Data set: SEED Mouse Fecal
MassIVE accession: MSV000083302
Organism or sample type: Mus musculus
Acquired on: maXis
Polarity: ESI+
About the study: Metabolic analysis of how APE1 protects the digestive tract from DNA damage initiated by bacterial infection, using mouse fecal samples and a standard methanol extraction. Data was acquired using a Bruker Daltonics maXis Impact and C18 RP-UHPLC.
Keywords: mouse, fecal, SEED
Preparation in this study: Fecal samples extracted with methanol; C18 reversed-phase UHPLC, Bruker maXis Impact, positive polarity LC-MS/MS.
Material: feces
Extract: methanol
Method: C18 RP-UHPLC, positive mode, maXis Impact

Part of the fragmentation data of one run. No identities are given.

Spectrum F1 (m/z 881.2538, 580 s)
123.0391;0.02
200.9479;0.02
226.9451;0.01
803.1976;0.02
803.5347;0.01
832.2228;0.01
832.5530;0.02
832.8906;0.02
833.2209;0.01
834.5301;0.02
834.8636;0.02
844.5672;0.05
845.0691;0.06
845.5675;0.03
846.0691;0.02
878.5549;0.02
879.5792;0.01
881.2521;1.00

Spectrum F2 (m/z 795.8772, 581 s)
175.1282;0.27
380.2391;0.49
409.2588;0.62
438.2791;0.87
438.7792;0.41
447.2850;0.31
467.2994;1.00
467.8034;0.43
496.3194;0.73
496.8237;0.36
525.3419;0.94
525.8430;0.42
554.3621;0.54
554.8613;0.37
583.3799;0.47
583.8813;0.31
612.4046;0.28
758.4898;0.34

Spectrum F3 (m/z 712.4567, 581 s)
123.0389;0.03
137.0531;0.03
197.0736;0.03
677.4343;0.09
677.6932;0.12
677.9441;0.09
678.1918;0.05
699.4536;0.06
699.7039;0.08
699.9575;0.08
700.2053;0.03
700.9382;0.04
710.2091;0.03
710.4589;0.14
710.7111;0.27
710.8121;0.03
710.9554;0.19
712.4573;1.00

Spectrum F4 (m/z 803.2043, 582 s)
800.6214;0.01
803.2043;1.00

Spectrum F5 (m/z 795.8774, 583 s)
313.1908;0.28
380.2379;0.47
409.2588;1.00
409.7591;0.41
438.2793;0.88
438.7812;0.42
447.2825;0.31
467.2978;0.81
467.8019;0.49
496.3203;0.87
496.8211;0.46
525.3408;0.69
525.8418;0.42
554.3613;0.62
554.8632;0.36
583.3802;0.51
583.8818;0.27
612.3998;0.37

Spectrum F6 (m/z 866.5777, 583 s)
123.0404;0.01
226.9474;0.01
803.2048;0.01
803.5317;0.01
817.5462;0.04
817.8793;0.07
818.2120;0.05
818.5435;0.03
818.8760;0.01
819.2106;0.01
819.5330;0.01
819.8566;0.02
820.1866;0.01
855.5259;0.01
863.5427;0.01
863.8813;0.01
864.5444;0.01
866.5764;1.00

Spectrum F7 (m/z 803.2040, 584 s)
802.5128;0.01
802.6207;0.01
802.7805;0.01
802.8696;0.81
803.0710;0.01
803.2040;1.00
803.3187;0.01
803.3672;0.01
803.5388;0.72
803.6573;0.01
803.7024;0.01

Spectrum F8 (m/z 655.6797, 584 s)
121.0609;0.01
123.0372;0.03
137.0529;0.02
158.9614;0.02
181.0787;0.02
197.0739;0.02
209.0707;0.01
221.1124;0.02
237.1053;0.01
295.1454;0.02
409.2575;0.01
438.2757;0.01
634.0776;0.01
634.4144;0.01
634.7440;0.01
652.4128;0.01
653.4147;0.02
655.6794;1.00

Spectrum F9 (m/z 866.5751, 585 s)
226.9485;0.01
237.1075;0.01
790.5032;0.01
802.8667;0.01
803.2076;0.02
803.5476;0.01
803.8708;0.01
817.5468;0.04
817.8775;0.07
818.2102;0.04
818.5449;0.03
819.5209;0.01
819.8609;0.01
846.8930;0.01
851.8943;0.01
863.5573;0.01
863.8982;0.01
866.5770;1.00

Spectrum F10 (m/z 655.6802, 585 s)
123.0389;0.01
137.0549;0.01
163.0686;0.01
181.0799;0.02
193.0813;0.01
209.0745;0.01
226.9448;0.01
253.1358;0.01
271.1084;0.01
295.1466;0.01
323.1420;0.01
329.1476;0.01
391.2290;0.01
583.3784;0.01
653.4214;0.02
653.7610;0.02
654.0909;0.01
655.6786;1.00

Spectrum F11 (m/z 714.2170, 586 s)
123.0389;0.03
677.4428;0.07
677.6948;0.10
677.9406;0.09
679.1748;0.04
699.4504;0.04
699.7065;0.06
699.9539;0.05
700.2035;0.04
710.7106;0.07
710.9556;0.08
711.0468;0.03
711.1093;0.03
711.2145;0.07
711.4543;0.05
712.1274;0.57
712.4597;0.67
714.2150;1.00

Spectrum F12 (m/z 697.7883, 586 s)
123.0389;0.06
226.9467;0.07
237.1023;0.04
666.4354;0.09
666.6860;0.10
666.9379;0.07
667.1931;0.05
668.1688;0.04
677.4409;0.17
677.6926;0.44
677.9426;0.39
678.1942;0.21
678.4474;0.09
678.9302;0.09
679.1805;0.13
679.4247;0.08
679.6819;0.08
697.7850;1.00
